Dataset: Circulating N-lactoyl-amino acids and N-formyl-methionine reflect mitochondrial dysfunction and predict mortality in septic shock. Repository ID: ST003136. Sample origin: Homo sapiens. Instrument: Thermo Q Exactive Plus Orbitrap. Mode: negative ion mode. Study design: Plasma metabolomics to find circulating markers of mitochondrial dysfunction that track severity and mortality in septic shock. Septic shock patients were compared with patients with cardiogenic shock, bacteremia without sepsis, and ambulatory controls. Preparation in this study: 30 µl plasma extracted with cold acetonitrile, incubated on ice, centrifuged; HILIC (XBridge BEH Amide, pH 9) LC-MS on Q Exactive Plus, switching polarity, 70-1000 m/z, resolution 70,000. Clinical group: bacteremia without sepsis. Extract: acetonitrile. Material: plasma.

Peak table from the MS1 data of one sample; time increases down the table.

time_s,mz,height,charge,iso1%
322,253.093,5.8e4,-,-
323,590.995,6.2e5,-,-
323,688.972,1.6e5,-,-
323,592.991,1.3e5,1,36
323,278.929,4.7e4,-,-
324,269.088,8.2e5,-,-
324,225.062,2.6e5,-,-
324,264.073,2.2e5,-,-
324,546.824,4.6e4,-,-
326,191.056,4.4e5,-,-
326,200.033,2.3e5,-,-
326,181.072,2.3e5,-,-
326,296.882,9.1e4,-,-
326,264.998,7.1e4,-,-
326,259.130,6.8e4,-,-
326,254.891,4.8e4,-,-
327,343.074,6.9e5,-,-
327,187.001,6.1e5,-,-
327,157.001,4.4e5,-,-
327,277.033,4.0e5,-,-
327,435.031,3.8e5,-,-
327,190.011,3.3e5,-,-
327,168.991,3.3e5,-,-
327,217.012,2.0e5,-,-
327,441.051,1.9e5,-,-
327,283.053,1.9e5,-,-
327,212.033,1.6e5,-,-
327,214.049,1.3e5,-,-
327,259.022,1.0e5,-,-
327,233.007,9.3e4,-,-
327,130.931,6.1e4,-,-
328,588.834,8.0e5,1,15
328,490.857,7.0e5,1,11
328,336.971,7.0e5,-,-
328,454.919,4.7e5,-,-
328,434.948,4.4e5,-,-
328,648.853,4.0e5,1,21
328,604.866,3.9e5,1,14
328,132.946,3.8e5,-,-
328,338.929,3.7e5,-,-
